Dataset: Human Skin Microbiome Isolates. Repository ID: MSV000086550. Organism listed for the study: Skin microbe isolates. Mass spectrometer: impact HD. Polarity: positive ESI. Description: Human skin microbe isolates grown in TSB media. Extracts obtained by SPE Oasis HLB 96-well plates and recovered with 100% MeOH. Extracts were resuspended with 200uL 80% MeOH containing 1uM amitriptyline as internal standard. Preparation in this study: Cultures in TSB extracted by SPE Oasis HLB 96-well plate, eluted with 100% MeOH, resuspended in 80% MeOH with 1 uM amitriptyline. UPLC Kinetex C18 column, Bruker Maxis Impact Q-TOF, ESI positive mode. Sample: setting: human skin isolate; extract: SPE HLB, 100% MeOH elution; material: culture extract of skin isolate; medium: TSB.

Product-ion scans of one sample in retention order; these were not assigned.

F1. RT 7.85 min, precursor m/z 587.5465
10-100% | 519.2558	587.5468
0-10% | 90.9486	123.0173	181.0632	184.8710	197.1014	226.9355	255.1095	437.1899	474.3039	520.2634	530.3634	584.3090	585.3412	585.4335	585.4737	585.5411

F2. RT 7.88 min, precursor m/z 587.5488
10-100% | 519.2589	587.5460
0-10% | 104.9681	132.9657	158.9460	193.0671	200.9360	237.0913	240.9530	267.1062	362.1795	474.3083	498.2784	520.2574	530.3776	585.2794	585.4437	585.5215

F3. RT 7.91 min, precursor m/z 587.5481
10-100% | 519.2574	585.4478	587.5490
0-10% | 80.9185	90.9511	123.0170	134.9826	158.9413	172.9614	184.8683	277.1684	311.2841	359.1793	418.2469	474.3122	497.2859	520.2665	585.5269

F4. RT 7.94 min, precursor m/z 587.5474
10-100% | 519.2562	585.4462	587.5461
0-10% | 90.9497	123.0180	132.9695	158.9441	193.0668	226.9373	263.1180	327.1594	329.1356	371.1544	474.3089	520.2612	526.8961	585.4021	585.5261

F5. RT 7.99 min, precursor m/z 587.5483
10-100% | 519.2574	520.2617	585.4484	587.5462
0-10% | 226.9341	249.0923	309.1599	529.3881	585.2902	585.5204

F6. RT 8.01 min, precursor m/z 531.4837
10-100% | 531.4830
0-10% | 90.9513	123.0152	145.0017	158.9455	226.9346	529.3791	529.4517

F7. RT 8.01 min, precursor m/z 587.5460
10-100% | 519.2578	585.4508	587.5469
0-10% | 90.9504	132.9639	218.0646	315.1830	497.2793	505.2286	520.2566	585.3043	585.5309

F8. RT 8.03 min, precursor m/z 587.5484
10-100% | 519.2610	585.4483	587.5464
0-10% | 104.9706	107.9419	123.0178	158.9417	200.9386	297.0144	315.1875	520.2629	521.2743	584.4942	585.2765	585.5319

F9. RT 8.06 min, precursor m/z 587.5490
10-100% | 519.2606	520.2613	585.4491	587.5477
0-10% | 123.0196	158.9410	184.8709	184.9608	217.0747	267.1049	286.8835	315.1816	497.2751	521.2820	584.2921	585.3494

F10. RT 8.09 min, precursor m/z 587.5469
10-100% | 519.2585	585.4483	587.5476
0-10% | 90.9505	132.9654	158.9426	172.9620	175.0253	226.9331	313.1083	437.1895	520.2595	585.3345	585.3873	585.5429

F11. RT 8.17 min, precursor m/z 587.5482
10-100% | 519.2604	520.2620	585.4484	587.5471
0-10% | 90.9503	123.0178	132.9628	158.9441	175.0134	179.0520	184.8737	226.9345	521.2689	529.3987	562.9349	584.3909	585.3112	585.5208

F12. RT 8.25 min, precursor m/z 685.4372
10-100% | 685.4370
0-10% | 683.4222

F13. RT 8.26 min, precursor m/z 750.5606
10-100% | 88.0852	89.0875	158.9421	198.9560	226.9371	240.9518	685.4379	686.4360
0-10% | 90.9506	295.1408	351.1695	511.2343	687.4442	709.3836	710.3938	711.3770

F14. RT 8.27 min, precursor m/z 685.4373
10-100% | 685.4372

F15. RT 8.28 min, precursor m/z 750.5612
10-100% | 88.0852	226.9367	685.4380	686.4390
0-10% | 90.9491	198.9551	240.9544	687.4493	709.3870

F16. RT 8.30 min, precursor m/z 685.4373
10-100% | 685.4367

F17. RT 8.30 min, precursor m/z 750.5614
10-100% | 88.0851	685.4367	686.4382
0-10% | 89.0891	226.9379	687.4479	709.3802

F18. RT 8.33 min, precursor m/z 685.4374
10-100% | 685.4377

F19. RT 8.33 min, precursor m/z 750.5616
10-100% | 88.0853	685.4368	686.4421

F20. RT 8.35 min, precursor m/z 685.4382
10-100% | 685.4377

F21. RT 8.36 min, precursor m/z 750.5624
10-100% | 88.0851	89.0884	685.4376	686.4410
0-10% | 226.9339	687.4346

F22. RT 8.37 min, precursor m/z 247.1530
10-100% | 107.0354	124.0644	148.0657
0-10% | 83.0326	125.0672	165.0938

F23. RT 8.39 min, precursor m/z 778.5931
10-100% | 116.1192	117.1228	118.0992

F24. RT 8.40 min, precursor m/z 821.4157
10-100% | 685.4379	686.4417	687.4462

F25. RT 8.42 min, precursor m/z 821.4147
10-100% | 685.4363	686.4418	687.4456

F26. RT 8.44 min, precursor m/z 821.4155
10-100% | 685.4384	686.4406	687.4471

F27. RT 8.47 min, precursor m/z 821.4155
10-100% | 685.4364	686.4393	687.4437

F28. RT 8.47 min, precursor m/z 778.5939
10-100% | 116.1193	117.1226	118.0988

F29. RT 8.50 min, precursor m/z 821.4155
10-100% | 685.4377	686.4404	687.4406

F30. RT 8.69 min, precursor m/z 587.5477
10-100% | 519.2592	520.2615	585.5307	587.5496
0-10% | 90.9505	123.0184	146.9846	158.9458	175.0153	209.0639	283.1004	309.1202	315.1785	521.2718	579.9173	585.4449
